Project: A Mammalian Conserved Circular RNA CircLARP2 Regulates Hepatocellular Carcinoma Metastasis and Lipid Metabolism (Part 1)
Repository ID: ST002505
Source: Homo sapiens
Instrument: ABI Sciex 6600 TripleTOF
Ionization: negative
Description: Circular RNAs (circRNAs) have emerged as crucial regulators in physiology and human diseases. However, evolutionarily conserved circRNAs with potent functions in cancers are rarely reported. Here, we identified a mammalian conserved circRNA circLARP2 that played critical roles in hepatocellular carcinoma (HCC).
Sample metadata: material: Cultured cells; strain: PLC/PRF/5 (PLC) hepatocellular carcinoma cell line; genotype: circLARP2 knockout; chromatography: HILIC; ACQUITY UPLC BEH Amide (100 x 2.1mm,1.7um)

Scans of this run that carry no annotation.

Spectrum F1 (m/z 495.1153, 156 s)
111.0216	100
271.0625	18
383.0798	13
270.0640	6
281.2357	6
112.0158	3
174.0522	3
199.0470	3
340.0681	3
495.1088	3

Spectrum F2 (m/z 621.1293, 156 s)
111.0186	100
271.0648	60
355.0778	60
311.0781	40
621.1200	40
41.9991	20
243.0540	20
281.0378	20
377.0532	20
383.0770	20
419.0508	20
420.0379	20
446.0622	20
489.0680	20
543.1410	20

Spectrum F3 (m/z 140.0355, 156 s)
107.0368	100
92.0254	50
134.0409	50
65.0165	25
68.0131	25

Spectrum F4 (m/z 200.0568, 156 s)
82.0305	100
122.0228	100
68.0177	50
71.0167	50
164.8345	50

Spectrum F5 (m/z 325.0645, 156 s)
110.0259	100
111.0246	71
41.9982	41
200.0533	36
152.0355	22
80.9207	18
82.0317	13
140.0379	13
243.0628	13
66.0402	9
96.9641	9
122.0243	9
124.0020	9
132.0313	9
153.0299	9
61.9879	4
108.0452	4
117.0182	4
126.0555	4
164.0381	4
183.0013	4
192.9528	4
200.0752	4
236.0708	4

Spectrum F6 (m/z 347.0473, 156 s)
110.0259	100
214.9977	100
87.0033	67
87.0112	67
133.0051	67
41.9955	33
82.0266	33
103.0393	33
123.9989	33
150.0134	33
164.0327	33
174.0058	33
175.0119	33
178.1206	33
204.0279	33

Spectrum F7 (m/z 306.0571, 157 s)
61.9889	100

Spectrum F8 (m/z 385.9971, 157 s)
61.9934	100
116.9239	100
119.9424	100
74.0236	50
99.9561	50
110.0274	50
117.0516	50
191.0466	50
201.0561	50
223.1708	50
223.1834	50
243.0583	50
244.0516	50
267.1714	50
291.2005	50

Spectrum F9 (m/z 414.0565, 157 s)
126.0034	100
169.9866	100
192.0461	67
116.9315	33
134.0457	33
175.0601	33
223.1855	33

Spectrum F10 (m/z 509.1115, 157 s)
243.0626	100
308.0519	52
176.0077	17
200.0572	17
377.0748	14
281.2568	10
110.0244	7
111.0245	7
140.0329	7
152.0389	7
265.0465	7
265.1449	7
281.2426	7
106.9801	3
192.0500	3
245.0119	3
309.0490	3

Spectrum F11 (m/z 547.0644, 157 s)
243.0583	100
346.0067	100
415.0217	100
176.0151	50
200.0532	50
245.0294	50
308.0420	50
377.0803	50
414.0290	50
415.0103	50
110.0229	25
200.0631	25
265.0305	25
265.1494	25
281.0966	25
281.2568	25
303.0169	25
303.1367	25
509.2717	25

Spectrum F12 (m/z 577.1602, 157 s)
192.0500	100
289.1014	12
74.0091	5
171.0545	3
333.0974	2
158.0662	2
192.8395	2
193.0561	2

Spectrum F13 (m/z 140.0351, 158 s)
94.0270	100

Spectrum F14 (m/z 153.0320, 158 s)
94.9764	100

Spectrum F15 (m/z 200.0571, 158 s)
82.0291	100

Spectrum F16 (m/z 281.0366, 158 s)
110.0244	100
111.0200	61
152.0337	42
41.9991	38
200.0612	30
82.0279	17
140.0378	17
243.0648	17
153.0298	12
122.0351	8
59.0141	4
66.0333	4
87.0072	4
112.0261	4
113.0293	4
124.0317	4
140.0229	4

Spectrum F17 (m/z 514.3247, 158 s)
61.9912	100
87.0059	20
155.0405	20
190.0399	20
382.0352	20

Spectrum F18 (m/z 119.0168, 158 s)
59.0173	100
46.9968	5
76.9695	2
101.0407	2
101.9254	2
101.9325	2

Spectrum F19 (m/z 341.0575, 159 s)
111.0259	100
110.0288	75
200.0571	75
41.9982	50
59.0130	50
124.0425	50
66.0322	25
96.9682	25
140.0344	25
175.0135	25
243.0493	25

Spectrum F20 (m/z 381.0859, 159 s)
190.9649	100
217.0047	50
99.9532	25
135.9673	25
301.9732	25

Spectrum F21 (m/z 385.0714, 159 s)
111.0229	100
59.0141	67
110.0229	67
243.0625	67
41.9982	33
61.9911	33
74.0236	33
116.9254	33
200.0432	33
216.0660	33

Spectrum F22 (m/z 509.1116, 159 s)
308.0492	100
243.0647	93
111.0185	34
200.0551	34
377.0746	34
176.0057	26
106.9829	17
110.0243	17
265.0463	17
281.2401	17
106.9786	9
152.0319	9
153.0280	9
192.0324	9
245.0227	9
256.2268	9
265.1470	9
377.0473	9
383.0958	9

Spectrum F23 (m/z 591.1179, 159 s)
347.0528	100
243.0493	75
531.1011	75
110.0243	50
111.0185	50
243.0734	50
308.0468	50
330.0192	50
509.1160	50
176.0001	25
200.0491	25
215.0036	25
245.0271	25
281.2401	25
303.0289	25
324.9995	25
377.0582	25
383.0876	25
398.0518	25
399.0477	25
495.1082	25
509.0843	25
509.2714	25

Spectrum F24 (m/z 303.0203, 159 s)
110.0258	100
111.0170	95
41.9991	49
152.0319	19
200.0650	16
82.0266	8
140.0311	8
243.0581	8
66.0344	6
101.9538	6
153.0280	6
59.0130	4
108.0509	4
117.0211	4
122.0211	4
124.0394	4
96.0406	2
128.0367	2
190.9979	2
243.0428	2

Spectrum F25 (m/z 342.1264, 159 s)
191.0581	100
206.0840	100
206.0961	67
61.9922	33
100.9291	33
110.0199	33

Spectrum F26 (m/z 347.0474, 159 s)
110.0243	100
174.0130	67
215.0036	67
59.0120	33
61.9889	33
92.9266	33
103.0392	33
111.0185	33
132.9984	33
147.0217	33
164.0379	33
191.0620	33
206.0880	33

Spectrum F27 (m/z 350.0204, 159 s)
61.9856	100
110.0243	100
151.0148	100
174.0278	100
217.9807	100
265.1378	100

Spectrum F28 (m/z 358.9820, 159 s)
92.9266	100
59.0141	50
115.0444	50
267.1666	50
61.9856	25
99.9532	25
198.9556	25
200.0511	25
223.1707	25
243.0515	25
243.0669	25
350.2169	25

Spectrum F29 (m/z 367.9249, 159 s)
119.9424	100
197.9006	100
223.1728	100
225.0681	100
226.0410	100

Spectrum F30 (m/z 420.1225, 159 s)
157.0291	100
61.9856	50
111.0155	50
146.9638	50
163.0352	50
190.9552	50
308.0912	50

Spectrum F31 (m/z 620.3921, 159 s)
157.0872	100
620.3840	100

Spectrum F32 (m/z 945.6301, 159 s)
243.0559	100
255.2403	33
686.5150	33
687.5352	33

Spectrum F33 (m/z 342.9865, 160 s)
116.9285	100
92.9280	75
100.9321	75
94.9258	50
98.0269	50
182.9328	50
61.9868	25
72.9900	25
91.0588	25
111.0142	25
151.9489	25
154.9374	25
154.9479	25
191.0661	25
192.0540	25
194.9527	25
201.0204	25
206.0721	25
283.2659	25

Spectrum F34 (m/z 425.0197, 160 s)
92.9280	100
111.0231	50
61.9857	25
154.9391	25
180.0216	25
236.0707	25
236.1010	25
294.9580	25
388.9960	25

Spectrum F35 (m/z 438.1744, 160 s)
170.0545	100
372.1904	100
92.9253	67
113.0368	67
338.1429	67
353.0445	67
372.1796	67
372.2094	67
61.9845	33
78.9596	33
80.9637	33
94.9230	33
111.0260	33
119.9425	33
134.0426	33
134.0539	33
165.0347	33
171.1391	33
213.0509	33
264.0273	33
279.0814	33
303.0831	33
303.1002	33
321.0954	33
340.1588	33
355.1572	33

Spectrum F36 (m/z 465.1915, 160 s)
61.9868	100
94.9230	100
146.8669	100
152.9934	100
190.9554	100
322.9942	100

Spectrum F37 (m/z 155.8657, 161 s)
61.9912	100

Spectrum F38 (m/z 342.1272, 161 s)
92.9267	100
94.9258	75
191.0602	75
206.0842	50
134.0426	25

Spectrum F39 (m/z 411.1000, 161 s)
243.0847	100
191.0622	67
92.9240	33
119.9425	33
143.0352	33
241.0690	33
243.1000	33
375.0150	33
376.0198	33

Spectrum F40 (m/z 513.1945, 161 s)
155.0476	100
301.1146	100
345.1345	75
172.0742	50
269.0835	50
389.1624	50
469.2607	50
92.9348	25
212.1085	25
243.0781	25
269.0973	25
301.0902	25
313.1111	25
433.1876	25
